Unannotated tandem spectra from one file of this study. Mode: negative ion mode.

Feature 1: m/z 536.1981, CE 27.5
MZ	Rel. Int.
61.987	1.00
59.012	0.85
71.013	0.34
101.023	0.22
89.023	0.18
85.028	0.12
113.023	0.12
375.275	0.08
73.028	0.07
161.045	0.07
119.034	0.06
72.992	0.05
83.013	0.05
387.202	0.05
87.008	0.04
477.305	0.03
429.211	0.03
95.013	0.03
57.033	0.03
143.034	0.02
75.007	0.02
60.016	0.02

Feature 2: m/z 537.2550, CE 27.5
MZ	Rel. Int.
59.013	1.00
71.013	0.93
89.023	0.87
101.023	0.70
179.055	0.63
113.023	0.37
477.234	0.35
119.034	0.34
221.066	0.23
161.045	0.23
323.098	0.22
85.028	0.22
125.023	0.19
167.107	0.17
73.028	0.15
61.987	0.10
99.008	0.10
83.013	0.10
143.034	0.09
131.034	0.09
87.007	0.09
72.992	0.08

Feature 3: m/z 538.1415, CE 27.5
MZ	Rel. Int.
61.987	1.00
111.008	0.26
87.007	0.03
173.008	0.02

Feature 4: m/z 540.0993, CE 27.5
MZ	Rel. Int.
61.987	1.00
477.104	0.95
314.043	0.46
243.030	0.30
271.024	0.23
59.012	0.21
71.013	0.15
315.050	0.14
478.106	0.14
285.040	0.12
101.023	0.09
299.019	0.08
257.045	0.08
89.023	0.07
193.050	0.07
270.017	0.06
134.036	0.06
113.023	0.05
286.049	0.05
75.007	0.05
85.028	0.04
152.070	0.04

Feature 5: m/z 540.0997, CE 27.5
MZ	Rel. Int.
61.987	1.00
477.103	0.94
59.013	0.71
71.012	0.46
314.044	0.39
193.050	0.37
101.023	0.34
89.023	0.26
243.029	0.25
75.007	0.23
271.026	0.21
134.036	0.19
377.290	0.17
478.107	0.17
113.023	0.15
315.049	0.14
119.034	0.14
83.013	0.13
73.028	0.12
85.028	0.12
285.041	0.11
120.052	0.10

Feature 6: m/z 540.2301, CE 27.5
MZ	Rel. Int.
61.987	1.00
59.013	0.05

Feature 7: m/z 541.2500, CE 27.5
MZ	Rel. Int.
481.228	1.00
89.023	0.55
59.012	0.54
71.013	0.52
61.987	0.40
149.045	0.36
101.023	0.33
160.039	0.32
478.106	0.31
99.008	0.20
73.028	0.14
113.023	0.11
482.233	0.11
85.028	0.10
315.047	0.09
300.025	0.08
161.045	0.07
349.187	0.07
119.034	0.06
271.025	0.06
366.083	0.06
191.056	0.05

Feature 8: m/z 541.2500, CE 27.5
MZ	Rel. Int.
481.228	1.00
89.023	0.55
59.012	0.54
71.013	0.52
61.987	0.40
149.045	0.36
101.023	0.33
160.039	0.32
478.106	0.31
99.008	0.20
73.028	0.14
113.023	0.11
482.233	0.11
85.028	0.10
315.047	0.09
300.025	0.08
161.045	0.07
349.187	0.07
119.034	0.06
271.025	0.06
366.083	0.06
191.056	0.05

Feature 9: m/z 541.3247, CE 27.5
MZ	Rel. Int.
88.987	1.00
60.992	0.13
89.023	0.11
88.003	0.05
59.013	0.03

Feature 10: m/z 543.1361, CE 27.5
MZ	Rel. Int.
337.078	1.00
543.136	0.88
277.057	0.44
113.995	0.22
174.016	0.21
164.047	0.15
115.003	0.13
149.024	0.13
113.023	0.10
193.050	0.10
223.061	0.10
85.028	0.09
71.013	0.08
157.013	0.08
99.008	0.08
338.082	0.07
483.115	0.07
134.037	0.05
59.013	0.05
129.019	0.04
68.997	0.04
101.023	0.04

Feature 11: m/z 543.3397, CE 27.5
MZ	Rel. Int.
451.328	1.00
72.992	0.91
88.987	0.81
61.987	0.57
449.313	0.53
59.012	0.40
83.049	0.39
91.002	0.31
90.019	0.30
89.023	0.29
225.161	0.28
465.306	0.27
447.297	0.25
75.007	0.22
450.315	0.21
71.013	0.20
452.332	0.19
333.228	0.17
89.990	0.16
116.928	0.15
207.150	0.13
113.023	0.12

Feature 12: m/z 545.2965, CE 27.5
MZ	Rel. Int.
309.207	1.00
197.118	0.94
253.093	0.52
59.013	0.43
291.197	0.35
111.080	0.20
71.013	0.15
89.023	0.14
310.211	0.13
101.023	0.13
545.293	0.10
113.023	0.09
211.134	0.08
169.122	0.06
69.953	0.06
199.133	0.05
198.121	0.05
161.045	0.05
263.201	0.05
119.034	0.04
85.028	0.04
292.200	0.03

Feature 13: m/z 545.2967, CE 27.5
MZ	Rel. Int.
309.207	1.00
59.013	0.31
291.197	0.23
253.093	0.19
545.295	0.11
310.211	0.09
71.013	0.08
101.023	0.07
89.023	0.06
113.023	0.04
181.123	0.03
247.208	0.03
153.127	0.03
161.044	0.03
85.028	0.03
273.185	0.03
207.139	0.02
292.201	0.02

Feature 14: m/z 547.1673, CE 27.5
MZ	Rel. Int.
121.029	1.00
547.168	0.70
85.028	0.13
113.023	0.10
71.013	0.09
59.013	0.08
223.060	0.05
425.131	0.04
122.032	0.04
515.141	0.04
89.023	0.03
83.013	0.03
101.023	0.03
208.037	0.03
265.072	0.02
61.987	0.02
87.008	0.02
139.003	0.02
149.024	0.02

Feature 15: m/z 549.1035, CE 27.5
MZ	Rel. Int.
121.028	1.00
165.018	0.52
549.104	0.25
122.032	0.04
181.065	0.03
197.060	0.02
166.022	0.02

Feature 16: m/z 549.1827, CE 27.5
MZ	Rel. Int.
150.031	1.00
165.055	0.79
89.023	0.06
59.012	0.06
323.099	0.05
151.034	0.05
71.012	0.05
119.034	0.04
122.036	0.03
113.023	0.02
204.234	0.02
436.667	0.02
441.052	0.02
105.946	0.02
166.059	0.02
477.323	0.02
134.124	0.02
153.808	0.02
96.036	0.02

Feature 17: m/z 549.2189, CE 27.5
MZ	Rel. Int.
59.012	1.00
71.012	0.97
89.023	0.87
101.023	0.70
489.198	0.59
113.023	0.33
85.028	0.32
323.098	0.31
119.034	0.26
149.045	0.24
131.034	0.20
125.024	0.20
357.154	0.19
165.091	0.18
73.028	0.17
161.045	0.16
179.055	0.16
490.199	0.14
143.034	0.13
221.066	0.12
87.007	0.09
72.992	0.08

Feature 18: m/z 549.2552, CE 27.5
MZ	Rel. Int.
59.013	1.00
447.224	0.22
71.013	0.13
101.023	0.07
89.023	0.06
85.028	0.06
113.023	0.05
429.213	0.05
73.028	0.04
87.007	0.04
161.045	0.03
61.987	0.03
131.034	0.02
448.227	0.02

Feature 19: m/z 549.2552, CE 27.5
MZ	Rel. Int.
59.013	1.00
71.012	0.13
447.224	0.11
489.344	0.09
101.023	0.08
113.024	0.07
85.028	0.07
73.028	0.04
89.023	0.04
507.354	0.04
61.987	0.03
161.045	0.03
315.181	0.03
429.212	0.03
489.236	0.02

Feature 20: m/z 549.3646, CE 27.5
MZ	Rel. Int.
59.013	1.00
489.343	0.37
507.354	0.19
71.013	0.16
113.023	0.09
85.028	0.09
101.023	0.09
490.347	0.07
73.028	0.04
345.301	0.04
161.045	0.04
508.357	0.04
89.023	0.03
83.013	0.03
99.008	0.03

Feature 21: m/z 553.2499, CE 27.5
MZ	Rel. Int.
75.007	1.00
71.012	0.07
493.229	0.06
59.013	0.05
101.023	0.05
113.023	0.03
89.023	0.03
61.987	0.03
85.028	0.02
161.045	0.02
72.992	0.02

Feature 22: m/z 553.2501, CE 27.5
MZ	Rel. Int.
59.012	1.00
71.013	0.77
101.023	0.56
89.023	0.43
511.239	0.34
113.023	0.33
391.196	0.31
179.055	0.29
553.243	0.28
221.066	0.25
349.187	0.25
85.028	0.21
161.045	0.21
119.034	0.20
73.028	0.18
87.007	0.10
131.034	0.09
331.176	0.09
143.034	0.08
83.013	0.08
512.239	0.07
263.078	0.06

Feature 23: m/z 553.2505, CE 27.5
MZ	Rel. Int.
59.013	1.00
71.013	0.96
89.023	0.83
101.023	0.73
179.055	0.64
493.229	0.55
113.023	0.30
85.028	0.30
119.034	0.29
161.045	0.27
221.066	0.20
73.028	0.20
143.034	0.10
83.013	0.10
131.034	0.09
494.233	0.08
125.023	0.07
95.013	0.06
72.992	0.06
87.008	0.06
323.098	0.06
99.007	0.05

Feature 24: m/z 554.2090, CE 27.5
MZ	Rel. Int.
61.987	1.00

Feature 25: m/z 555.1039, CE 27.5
MZ	Rel. Int.
168.998	1.00
126.988	0.55
87.007	0.44
213.002	0.38
273.010	0.25
230.999	0.21
303.021	0.12
125.009	0.11
170.000	0.09
127.000	0.08
144.998	0.06
86.969	0.05
451.092	0.05
127.989	0.05
151.000	0.05
229.020	0.04
243.036	0.04
285.010	0.04
333.030	0.04
102.988	0.03
111.008	0.03
96.959	0.03

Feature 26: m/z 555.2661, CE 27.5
MZ	Rel. Int.
495.244	1.00
71.013	0.75
101.023	0.52
59.013	0.46
61.987	0.39
113.023	0.32
85.028	0.29
161.045	0.25
89.023	0.25
73.028	0.24
333.191	0.19
496.249	0.14
83.013	0.11
119.034	0.11
99.007	0.10
75.007	0.07
179.056	0.07
159.029	0.06
95.013	0.06
143.034	0.06
555.262	0.05
125.024	0.04

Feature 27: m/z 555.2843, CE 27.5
MZ	Rel. Int.
555.284	1.00
80.964	0.65
225.007	0.18
94.980	0.15
164.986	0.11
79.956	0.10
152.986	0.07
71.013	0.06
78.985	0.06
148.990	0.06
134.975	0.05
122.975	0.05
206.996	0.03
101.023	0.03
255.233	0.03
299.044	0.03
106.980	0.03
125.023	0.03
87.007	0.03
85.028	0.02
97.028	0.02
182.996	0.02

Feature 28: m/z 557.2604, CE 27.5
MZ	Rel. Int.
111.008	1.00
59.013	0.14
173.008	0.08
87.008	0.07
71.012	0.05
101.023	0.04
85.028	0.04
67.018	0.02
112.011	0.02
113.023	0.02

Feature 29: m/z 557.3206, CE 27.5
MZ	Rel. Int.
61.987	1.00

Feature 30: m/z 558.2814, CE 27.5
MZ	Rel. Int.
279.233	1.00
476.278	0.29
280.236	0.10
78.958	0.10
477.283	0.04
140.011	0.03
214.048	0.03
196.037	0.03

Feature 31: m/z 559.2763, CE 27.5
MZ	Rel. Int.
111.008	1.00
87.007	0.10
173.008	0.09
59.012	0.04
57.033	0.02
67.018	0.02
112.011	0.02

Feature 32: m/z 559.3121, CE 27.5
MZ	Rel. Int.
323.223	1.00
291.197	0.49
253.093	0.24
324.226	0.11
59.012	0.08
101.023	0.07
71.013	0.07
292.200	0.05
89.023	0.05
165.128	0.05
273.185	0.03
85.028	0.02
113.023	0.02
247.207	0.02

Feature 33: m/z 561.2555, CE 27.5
MZ	Rel. Int.
279.233	1.00
61.987	0.72
476.278	0.25
561.256	0.16
280.236	0.11
78.958	0.09
477.280	0.04
214.049	0.03
364.209	0.03
140.011	0.02

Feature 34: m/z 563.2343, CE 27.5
MZ	Rel. Int.
59.013	1.00
255.066	0.90
71.013	0.43
503.322	0.41
101.023	0.25
61.987	0.24
113.023	0.19
85.028	0.18
161.045	0.13
521.332	0.13
89.023	0.12
73.028	0.12
477.234	0.09
83.013	0.09
151.003	0.09
256.069	0.08
279.067	0.07
327.218	0.07
459.227	0.07
119.034	0.06
359.280	0.06
504.325	0.05

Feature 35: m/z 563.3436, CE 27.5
MZ	Rel. Int.
59.012	1.00
503.322	0.80
71.012	0.40
521.333	0.31
327.217	0.23
101.023	0.22
113.023	0.22
85.028	0.22
161.045	0.15
504.326	0.14
73.028	0.12
89.023	0.12
253.093	0.08
137.096	0.07
83.013	0.06
433.281	0.05
522.337	0.05
99.008	0.05
563.350	0.05
95.012	0.04
171.102	0.04
347.207	0.04

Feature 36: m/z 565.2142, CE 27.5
MZ	Rel. Int.
403.161	1.00
223.097	0.90
59.013	0.53
179.107	0.41
71.013	0.34
89.023	0.33
101.023	0.21
119.034	0.20
113.023	0.18
385.151	0.17
179.056	0.16
565.218	0.10
404.165	0.10
85.028	0.09
75.008	0.08
224.101	0.07
161.096	0.06
359.170	0.06
73.028	0.05
143.034	0.05
72.992	0.05
161.045	0.04

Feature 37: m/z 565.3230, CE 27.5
MZ	Rel. Int.
59.013	1.00
329.233	0.63
71.013	0.35
505.337	0.35
61.987	0.26
101.023	0.21
461.312	0.21
211.134	0.17
113.023	0.14
253.093	0.13
85.028	0.12
73.028	0.11
89.023	0.10
229.144	0.09
330.237	0.08
479.324	0.08
161.045	0.07
506.340	0.06
57.033	0.05
473.274	0.05
523.344	0.04
116.927	0.04

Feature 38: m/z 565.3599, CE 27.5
MZ	Rel. Int.
505.339	1.00
59.013	0.94
71.013	0.29
523.349	0.25
113.023	0.20
85.028	0.16
506.341	0.16
101.023	0.12
361.296	0.11
89.023	0.08
73.028	0.07
161.045	0.05
95.013	0.05
524.351	0.05
57.033	0.04
83.013	0.04
99.008	0.03
565.361	0.03
119.034	0.03
143.034	0.02
125.024	0.02

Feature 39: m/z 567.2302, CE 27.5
MZ	Rel. Int.
89.023	1.00
88.987	0.76
59.013	0.22
71.012	0.12
88.003	0.11
60.992	0.11
72.992	0.10
87.007	0.08
101.023	0.05
506.340	0.04
113.023	0.04
85.028	0.04
90.018	0.04
61.987	0.03
507.341	0.03
73.028	0.03
75.008	0.03
119.049	0.02
161.045	0.02

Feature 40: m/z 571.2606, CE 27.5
MZ	Rel. Int.
511.239	1.00
71.013	0.53
59.013	0.47
101.023	0.39
89.023	0.36
349.186	0.28
179.055	0.27
85.028	0.17
161.045	0.17
113.023	0.17
119.034	0.17
512.242	0.15
73.028	0.11
125.023	0.06
95.012	0.05
323.097	0.05
528.846	0.04
83.012	0.04
131.034	0.04
191.943	0.04
482.379	0.04
338.403	0.04

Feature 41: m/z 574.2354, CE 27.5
MZ	Rel. Int.
61.987	1.00
69.033	0.20
185.008	0.13
97.028	0.05
99.007	0.04
71.012	0.03
59.012	0.03

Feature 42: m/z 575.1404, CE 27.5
MZ	Rel. Int.
69.033	1.00
185.008	0.58
99.008	0.25
97.028	0.20
59.012	0.10
141.018	0.08
71.012	0.05
99.044	0.04
89.023	0.04
57.033	0.04
101.023	0.04
55.018	0.03
85.028	0.03
61.987	0.03
186.011	0.02
575.136	0.02
113.023	0.02
150.031	0.02
72.992	0.02
95.013	0.02
96.959	0.02
193.050	0.02

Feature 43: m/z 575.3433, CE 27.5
MZ	Rel. Int.
59.013	1.00
515.323	0.75
71.013	0.18
533.336	0.16
516.327	0.12
113.023	0.10
85.028	0.09
101.023	0.07
88.987	0.06
89.023	0.05
371.280	0.04
73.028	0.04
95.013	0.04
161.045	0.03
534.335	0.03
83.013	0.02
70.028	0.02
99.007	0.02

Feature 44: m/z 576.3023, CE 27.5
MZ	Rel. Int.
61.987	1.00

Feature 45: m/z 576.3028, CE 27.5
MZ	Rel. Int.
61.987	1.00
69.342	0.03

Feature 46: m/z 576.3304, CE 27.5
MZ	Rel. Int.
277.217	1.00
502.294	0.68
78.958	0.32
59.012	0.31
80.964	0.16
503.295	0.11
224.069	0.10
278.221	0.09
299.162	0.07
152.995	0.04
168.043	0.04
225.007	0.04
94.979	0.04
242.078	0.02
71.012	0.02
209.057	0.02

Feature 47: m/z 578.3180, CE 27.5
MZ	Rel. Int.
61.987	1.00
80.964	0.33
225.007	0.08
94.980	0.07
164.986	0.05
71.012	0.05
79.956	0.05
148.990	0.03
78.985	0.03
152.985	0.03
122.975	0.03
96.959	0.02
134.975	0.02
85.028	0.02

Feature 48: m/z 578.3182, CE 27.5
MZ	Rel. Int.
61.987	1.00
80.964	0.18
94.979	0.04
225.007	0.03
164.985	0.02
79.956	0.02

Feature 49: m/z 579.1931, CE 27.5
MZ	Rel. Int.
121.028	1.00
71.012	0.12
89.023	0.11
59.013	0.09
519.245	0.08
417.155	0.07
101.023	0.07
61.987	0.07
181.049	0.06
122.032	0.06
85.028	0.04
397.135	0.04
166.026	0.04
519.173	0.04
113.023	0.03
73.028	0.03
149.044	0.03
111.008	0.02
221.067	0.02

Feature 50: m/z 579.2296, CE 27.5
MZ	Rel. Int.
417.156	1.00
181.050	0.69
166.026	0.50
59.013	0.19
71.013	0.17
283.025	0.17
61.987	0.16
418.160	0.15
89.023	0.15
387.109	0.14
151.003	0.13
101.023	0.08
137.024	0.08
255.030	0.07
113.023	0.07
402.132	0.06
85.028	0.05
475.217	0.05
119.034	0.04
493.231	0.04
161.045	0.04
182.052	0.03

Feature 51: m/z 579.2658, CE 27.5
MZ	Rel. Int.
59.013	1.00
71.012	0.33
61.987	0.23
101.023	0.21
519.320	0.20
85.028	0.18
477.235	0.16
113.023	0.15
73.028	0.13
459.223	0.12
161.045	0.08
75.008	0.08
89.023	0.08
87.008	0.07
96.959	0.06
116.927	0.06
72.992	0.06
83.012	0.06
478.241	0.05
99.008	0.05
193.050	0.05
520.324	0.05

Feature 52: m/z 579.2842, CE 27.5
MZ	Rel. Int.
579.284	1.00
80.964	0.67
94.980	0.15
225.007	0.15
164.985	0.11
79.956	0.10
71.012	0.08
78.985	0.07
152.985	0.07
122.975	0.06
148.990	0.05
134.975	0.05
96.959	0.04
87.007	0.04
106.980	0.03
125.024	0.03
255.232	0.03
85.028	0.03
101.023	0.03
206.996	0.02
281.248	0.02
97.028	0.02

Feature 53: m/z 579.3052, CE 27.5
MZ	Rel. Int.
61.987	1.00

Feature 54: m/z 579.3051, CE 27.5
MZ	Rel. Int.
61.987	1.00

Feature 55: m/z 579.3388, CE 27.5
MZ	Rel. Int.
59.013	1.00
519.317	0.66
71.013	0.38
537.328	0.21
113.023	0.20
85.028	0.18
101.023	0.18
89.023	0.17
520.320	0.11
327.123	0.10
339.124	0.10
73.028	0.09
161.045	0.09
137.096	0.08
119.034	0.07
357.265	0.05
95.013	0.05
449.276	0.05
287.223	0.04
375.275	0.04
57.033	0.04
99.007	0.04

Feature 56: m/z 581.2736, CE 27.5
MZ	Rel. Int.
309.206	1.00
291.196	0.55
61.987	0.47
581.274	0.47
59.013	0.42
253.093	0.28
71.013	0.13
96.959	0.09
188.828	0.08
197.255	0.08
54.999	0.07

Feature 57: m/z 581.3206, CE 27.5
MZ	Rel. Int.
61.987	1.00
279.233	0.02

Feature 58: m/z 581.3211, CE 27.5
MZ	Rel. Int.
61.987	1.00

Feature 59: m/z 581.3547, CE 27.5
MZ	Rel. Int.
521.333	1.00
59.013	0.74
71.013	0.36
539.344	0.26
113.023	0.20
522.336	0.20
101.023	0.18
85.028	0.18
89.023	0.13
61.987	0.10
73.028	0.09
581.358	0.08
377.290	0.07
57.033	0.06
95.013	0.06
161.045	0.05
119.034	0.05
83.013	0.05
540.343	0.04
99.007	0.04
87.008	0.04
359.280	0.04

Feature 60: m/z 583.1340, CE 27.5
MZ	Rel. Int.
583.134	1.00
80.964	0.66
225.007	0.18
94.980	0.15
79.956	0.12
164.986	0.12
241.012	0.12
78.958	0.09
148.991	0.08
121.028	0.07
96.959	0.07
152.986	0.07
71.013	0.06
78.985	0.05
134.975	0.05
85.028	0.04
106.980	0.04
122.975	0.03
59.013	0.03
101.023	0.03
87.007	0.03
73.028	0.03

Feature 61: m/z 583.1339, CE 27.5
MZ	Rel. Int.
583.134	1.00
80.964	0.43
225.007	0.14
94.980	0.11
164.986	0.10
79.956	0.07
71.012	0.05
152.985	0.05
121.029	0.04
148.991	0.04
78.985	0.03
87.007	0.03
101.023	0.02
125.023	0.02
134.975	0.02
523.410	0.02
236.882	0.02
263.182	0.02
360.983	0.02

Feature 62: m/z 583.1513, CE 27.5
MZ	Rel. Int.
153.019	1.00
109.028	0.57
137.023	0.51
85.028	0.47
429.124	0.42
71.012	0.40
113.023	0.38
549.146	0.37
61.987	0.29
75.007	0.28
59.013	0.25
93.033	0.24
121.029	0.22
99.008	0.18
72.992	0.16
583.145	0.16
108.021	0.16
479.231	0.15
389.107	0.14
303.053	0.12
96.959	0.12

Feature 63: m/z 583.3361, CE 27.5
MZ	Rel. Int.
61.987	1.00

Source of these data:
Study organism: Opuntia dillenii
MS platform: Q Exactive
Dataset: Reference metabolome of Opuntia dillenii, several tissues, redundant spectra removed
